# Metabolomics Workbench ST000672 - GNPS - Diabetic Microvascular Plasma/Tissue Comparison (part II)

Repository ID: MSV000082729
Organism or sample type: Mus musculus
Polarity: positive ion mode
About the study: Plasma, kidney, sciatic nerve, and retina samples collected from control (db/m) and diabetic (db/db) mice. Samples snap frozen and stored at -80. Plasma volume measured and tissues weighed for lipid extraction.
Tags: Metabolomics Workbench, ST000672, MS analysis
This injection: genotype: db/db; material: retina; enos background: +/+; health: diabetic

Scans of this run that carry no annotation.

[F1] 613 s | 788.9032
strong (>30%): 184.073 788.892

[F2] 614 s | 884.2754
strong (>30%): 579.824 580.825 884.286
medium (5-30%): 578.834 582.827 611.875 612.891 613.904 699.527 783.561
weak (<5%): 578.790

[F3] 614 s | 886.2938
strong (>30%): 581.833 613.889 886.289
weak (<5%): 552.499 580.840 582.830 614.887 614.920 623.510 629.508 801.716 826.579 869.342 869.374

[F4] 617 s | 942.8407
strong (>30%): 942.841
medium (5-30%): 857.599
weak (<5%): 59.062 88.113 100.113 664.495 798.505 857.568 877.624 882.541 882.675 925.623 925.795 939.859

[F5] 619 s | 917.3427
strong (>30%): 612.885 613.892 917.344
medium (5-30%): 611.879
weak (<5%): 614.895 914.409

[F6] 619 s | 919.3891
strong (>30%): 613.891 614.895
medium (5-30%): 612.882 615.898
weak (<5%): 916.414

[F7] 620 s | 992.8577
strong (>30%): 992.861
medium (5-30%): 88.113 828.723 907.790 927.742
weak (<5%): 184.074 545.496 545.514 551.504 923.294 932.632 932.691 932.707 975.783

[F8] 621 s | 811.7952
strong (>30%): 811.784
medium (5-30%): 524.476 537.486 538.488 551.496 552.507 566.520
weak (<5%): 184.072 509.451 523.467 565.517 738.713 752.519 809.193

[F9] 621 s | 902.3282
strong (>30%): 597.862 602.522 902.320
medium (5-30%): 601.516 603.528 604.532 605.543 613.891 614.895 628.538 880.737 884.779 885.770
weak (<5%): 579.520

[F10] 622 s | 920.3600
strong (>30%): 613.891 614.893 615.897
weak (<5%): 612.884 616.899 917.402

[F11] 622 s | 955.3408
strong (>30%): 955.352
weak (<5%): 59.064 608.868 672.523 697.525

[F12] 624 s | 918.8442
strong (>30%): 613.889
medium (5-30%): 612.884 614.895
weak (<5%): 611.930 615.896

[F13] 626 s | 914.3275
strong (>30%): 609.865 610.872 611.878 914.324
medium (5-30%): 612.885 613.889
weak (<5%): 608.858 614.893 911.408

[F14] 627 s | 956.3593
strong (>30%): 956.358
weak (<5%): 59.063 673.508 939.751

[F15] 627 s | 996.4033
strong (>30%): 996.400
weak (<5%): 100.113 102.129 545.498 545.524 546.008 546.507 610.872 611.888 914.265 923.310 935.258

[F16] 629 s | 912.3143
strong (>30%): 912.310
medium (5-30%): 607.852 608.857 609.866 610.869 611.879
weak (<5%): 606.841 612.880 613.882 727.557 798.791 829.726 830.734 905.752

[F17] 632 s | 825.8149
strong (>30%): 551.503 552.506
medium (5-30%): 524.475 580.537
weak (<5%): 239.237 523.472 550.748 579.534 752.728 823.147

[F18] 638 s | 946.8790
strong (>30%): 946.875
medium (5-30%): 88.113 611.880 641.921 642.935 643.935 644.938
weak (<5%): 184.075 609.874 610.874 612.874 645.965 825.806 861.722

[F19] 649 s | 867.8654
strong (>30%): 579.531 580.536
weak (<5%): 253.252 254.255 327.289 577.687 578.688 582.117 582.479 865.046

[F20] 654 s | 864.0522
strong (>30%): 564.540 589.555 590.560
medium (5-30%): 563.535 577.515 578.527 846.798
weak (<5%): 566.548 588.675 591.568 592.577 618.595 762.609

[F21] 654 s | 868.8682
strong (>30%): 580.538 581.541
medium (5-30%): 579.535
weak (<5%): 253.253 866.050

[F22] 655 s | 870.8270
strong (>30%): 582.542 870.835
medium (5-30%): 580.538 581.541 583.545
weak (<5%): 579.540 685.610 797.790 855.822

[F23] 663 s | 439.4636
strong (>30%): 88.113 439.464
medium (5-30%): 89.115 102.128 269.171 338.204 352.218 352.360 379.171 421.220 422.216 422.357
weak (<5%): 380.211 422.266

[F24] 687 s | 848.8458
strong (>30%): 577.589 848.842
medium (5-30%): 519.511 533.529 561.560 575.576 589.591
weak (<5%): 505.498 521.528 547.545 549.561 563.574 591.608 761.584

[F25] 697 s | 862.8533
strong (>30%): 591.606 862.857
medium (5-30%): 533.527 535.545 547.545 563.575 575.577 577.590 589.590
weak (<5%): 519.513 561.560 603.607 605.623 845.835

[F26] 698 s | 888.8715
strong (>30%): 617.621 888.873
medium (5-30%): 533.529 561.560 589.592 603.607
weak (<5%): 519.512 545.529 547.543 559.543 575.577 601.590 631.639 871.849

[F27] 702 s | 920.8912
strong (>30%): 591.569 593.584 647.631 920.898
medium (5-30%): 619.601 621.615 633.580 661.610 903.869
weak (<5%): 563.537 565.549 577.521 589.678 605.546

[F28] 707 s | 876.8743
strong (>30%): 605.621 876.872
medium (5-30%): 533.528 547.545 561.559 577.589 589.589 591.606 603.607
weak (<5%): 535.543 549.558 577.517 617.624 859.851

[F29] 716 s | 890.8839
strong (>30%): 619.638 890.886
medium (5-30%): 547.545 561.560 591.607 603.606 605.620 617.621
weak (<5%): 533.530 535.544 563.577 575.575 589.596 873.858

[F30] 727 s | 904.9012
strong (>30%): 904.897
medium (5-30%): 561.558 575.573 589.589 605.621 617.618 619.638 633.652
weak (<5%): 533.530 547.542 563.574 591.603 631.634 887.882

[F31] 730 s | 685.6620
strong (>30%): 685.658
weak (<5%): 123.118 295.154 413.274 439.389 440.384 467.407 468.409 496.428 524.479 570.415 649.113 668.455 683.474

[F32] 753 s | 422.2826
strong (>30%): 88.113 315.003 327.037
medium (5-30%): 102.129 149.024 299.007 317.947 340.151 343.922 361.925 387.322 405.151 405.295 405.324

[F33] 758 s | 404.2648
strong (>30%): 88.113 404.264
medium (5-30%): 102.128 281.052 297.084 343.970 369.303 369.350 386.343 387.332
weak (<5%): 304.901 363.077 387.173 387.313

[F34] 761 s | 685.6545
strong (>30%): 685.660
weak (<5%): 123.117 439.382 440.379 467.409 468.412 649.118 683.471

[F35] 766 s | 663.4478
strong (>30%): 663.451
medium (5-30%): 439.203 495.264 551.326 562.399 576.416 607.389
weak (<5%): 88.113 102.128 327.078 383.137 603.193

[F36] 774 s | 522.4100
strong (>30%): 132.139
medium (5-30%): 522.414
weak (<5%): 86.098 88.113 102.127 115.135 145.051 163.061 325.114 343.132 372.975 435.254 462.170 487.160

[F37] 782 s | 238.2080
strong (>30%): 88.113
medium (5-30%): 84.083 196.109 196.144 221.148 238.211
weak (<5%): 98.977 112.051 137.068 154.063 154.099 178.126 179.152 220.137

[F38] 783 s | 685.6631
strong (>30%): 685.659
weak (<5%): 123.117 440.384 467.410 468.407 524.469 581.534 649.121 668.447 683.472

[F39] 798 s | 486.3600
strong (>30%): 88.113 486.355
weak (<5%): 59.063 102.128 132.140 269.110 365.937 399.246 401.154 413.262 469.350 469.424

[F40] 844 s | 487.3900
strong (>30%): 88.113
medium (5-30%): 89.116 97.078 102.128 262.950 339.042 400.275
weak (<5%): 59.063 371.166 400.250 427.055 427.138

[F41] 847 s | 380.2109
strong (>30%): 102.129 279.092
medium (5-30%): 88.113 195.122 201.046 259.941 319.877 363.309
weak (<5%): 251.043 293.226 301.874 319.996 338.975 345.195

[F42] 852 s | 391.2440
strong (>30%): 149.023
medium (5-30%): 167.034 279.159
weak (<5%): 57.073 71.088 113.133 121.028 261.148

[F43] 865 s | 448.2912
strong (>30%): 88.113 102.128 367.334 413.292
medium (5-30%): 149.023 150.027 167.040 327.953 343.969 370.909 378.916 385.343 388.032 413.330

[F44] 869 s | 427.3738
strong (>30%): 88.113 185.118 427.374
medium (5-30%): 89.116 102.129 139.110 262.981 263.019 297.240 315.257 323.027 344.983 367.069 410.235

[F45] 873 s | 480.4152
strong (>30%): 88.113 89.117
weak (<5%): 90.120 372.972 414.269

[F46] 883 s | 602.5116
strong (>30%): 88.114 602.513
medium (5-30%): 212.117
weak (<5%): 102.130 133.086 283.103 285.097 357.067 413.258 417.259 441.391 507.161 525.215 555.263

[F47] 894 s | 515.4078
strong (>30%): 88.114 102.129 143.016 329.216 455.223
medium (5-30%): 55.021 89.119 115.022 125.108 161.029 347.228 413.271 414.271 437.208

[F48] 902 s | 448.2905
strong (>30%): 448.293
medium (5-30%): 88.113 102.128 149.023 363.016 367.337 385.347 387.940 413.287 413.343
weak (<5%): 349.330 378.917 431.313 431.341

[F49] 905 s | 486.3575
strong (>30%): 88.113 486.354
medium (5-30%): 399.248
weak (<5%): 59.065 89.116 102.129 132.140 269.113 401.204 426.139 469.370 469.425

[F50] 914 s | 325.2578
strong (>30%): 88.113
medium (5-30%): 84.081 196.144 208.168 223.108 238.154 242.187 264.992 283.174
weak (<5%): 127.085 224.101 224.174 266.184 308.258

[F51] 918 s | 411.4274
strong (>30%): 88.113 329.242 411.430
medium (5-30%): 102.129 132.138 149.023 150.025 151.025 310.177 324.199 324.223 324.330 351.152 394.295

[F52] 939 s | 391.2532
strong (>30%): 149.023
medium (5-30%): 167.034 279.159
weak (<5%): 57.073 71.087 113.133 121.028 261.148

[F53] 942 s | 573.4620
strong (>30%): 573.464
medium (5-30%): 59.064 453.185
weak (<5%): 88.115 356.288 413.259 415.265 415.285 513.139 513.171 513.206 513.240 556.422

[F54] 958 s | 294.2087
strong (>30%): 161.096 221.117 277.179 294.208
medium (5-30%): 88.114 102.128 103.131 113.952 131.957 165.054 174.007 193.123 203.107 234.054

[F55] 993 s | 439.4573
strong (>30%): 88.113 439.462
medium (5-30%): 102.129 352.356 398.302
weak (<5%): 59.064 89.116 239.145 338.184 338.204 352.225 357.211 379.166 422.354

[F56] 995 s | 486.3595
strong (>30%): 88.113 486.353
medium (5-30%): 398.291 399.251 401.066 469.432
weak (<5%): 102.128 269.107 299.162 336.153 343.218 426.288 451.218 469.406

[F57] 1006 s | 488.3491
strong (>30%): 359.209 471.332
medium (5-30%): 88.113 133.085 165.093 277.217
weak (<5%): 102.131 121.065 147.080 177.111 209.114 233.193 271.158 327.241

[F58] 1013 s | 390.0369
strong (>30%): 88.114 329.869 355.289
medium (5-30%): 102.128 107.969 271.939 276.896 294.902 312.927 329.921 329.964 349.059 373.187 373.304

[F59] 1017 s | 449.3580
strong (>30%): 59.063
weak (<5%): 88.113 102.128 350.343 368.337

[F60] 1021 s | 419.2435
strong (>30%): 149.024 419.241
medium (5-30%): 71.088 88.115 89.115 127.150 232.972 275.165 293.172 340.944 358.957 359.046 400.965 402.343

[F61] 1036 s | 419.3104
strong (>30%): 149.023 419.315
medium (5-30%): 71.087 85.103 88.114 89.117 127.149 275.163 293.177 314.970 336.156 340.945 358.956 402.344

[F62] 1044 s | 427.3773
strong (>30%): 88.113 185.116 427.379
medium (5-30%): 102.130 121.100 139.110 262.982 297.252 307.012 315.252 323.030 340.198 344.984 367.001

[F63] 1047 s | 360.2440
strong (>30%): 163.074
medium (5-30%): 85.030 88.113 105.034 127.039 145.049 240.984 300.022 307.106 325.112 343.110 343.156
weak (<5%): 214.949 289.093

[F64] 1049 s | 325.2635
strong (>30%): 88.113 325.265
medium (5-30%): 84.082 182.130 208.170 222.976 223.112 224.110 224.180 238.155 242.180 264.989 308.259
weak (<5%): 102.134

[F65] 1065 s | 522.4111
strong (>30%): 132.139
medium (5-30%): 325.111 522.414
weak (<5%): 85.029 86.098 88.114 145.049 163.061 184.073 435.270

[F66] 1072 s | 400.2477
strong (>30%): 88.113 400.250
medium (5-30%): 271.154 383.279
weak (<5%): 74.099 102.128 121.067 133.087 165.091 382.321

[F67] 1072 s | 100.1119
strong (>30%): 55.057 83.087 100.114
weak (<5%): 53.042 58.067

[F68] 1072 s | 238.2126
strong (>30%): 88.113
medium (5-30%): 89.116 238.211
weak (<5%): 84.082 136.048 136.920 137.086 154.102 155.081 177.947 196.104 196.145 221.128 221.159

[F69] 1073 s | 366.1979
strong (>30%): 88.114 279.092 366.201
medium (5-30%): 201.045 223.104 282.194 296.913 314.928 348.980
weak (<5%): 84.080 198.128 286.896 324.187 324.205

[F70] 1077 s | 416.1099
strong (>30%): 88.113 416.110
medium (5-30%): 399.217 399.243 399.321
weak (<5%): 102.130 235.896 249.947 329.208 333.153 353.912 371.235 399.274 399.344

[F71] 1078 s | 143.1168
strong (>30%): 59.063 101.108 143.118
medium (5-30%): 60.047 82.999 84.082 102.092 125.109
weak (<5%): 60.084 71.062 97.073 101.010 101.032 101.073

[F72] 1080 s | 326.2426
strong (>30%): 88.113 309.224 326.246
medium (5-30%): 59.052 165.005 199.140 224.118 225.058 239.160 266.174 267.153 291.202 309.118 309.278

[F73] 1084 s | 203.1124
strong (>30%): 82.999 101.009 143.054 203.114
medium (5-30%): 102.092 102.129 105.073 111.004 125.022 143.018 143.033 161.065 161.968 186.116

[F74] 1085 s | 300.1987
strong (>30%): 283.176 300.201
medium (5-30%): 88.113 89.060 102.129 130.940 133.085 180.981 214.956 240.984 265.178 265.218 283.228 283.267

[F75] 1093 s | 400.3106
strong (>30%): 88.113 271.154 383.281
medium (5-30%): 89.061 165.090 256.963 338.966 339.972
weak (<5%): 88.076 121.066 180.975 271.207 280.059 300.163

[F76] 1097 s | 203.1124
strong (>30%): 82.999 101.009 143.055 203.112
medium (5-30%): 101.950 119.022 125.014 143.020 143.076 161.057 186.106
weak (<5%): 71.950 161.095

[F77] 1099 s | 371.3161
strong (>30%): 59.063 371.321
medium (5-30%): 88.115 100.114 101.063 102.130 129.056 147.065 241.178 270.114 284.150 326.295 354.223 354.337

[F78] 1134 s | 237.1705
strong (>30%): 98.976 158.996 159.033
medium (5-30%): 88.114 219.054 219.089 237.171
weak (<5%): 54.988 99.011 153.070 157.052 159.067 195.123 219.018

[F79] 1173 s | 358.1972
strong (>30%): 256.964 341.093
medium (5-30%): 358.202
weak (<5%): 88.113 98.976 152.062 196.916 214.952 229.039 265.066 274.977 297.990 313.144 317.021
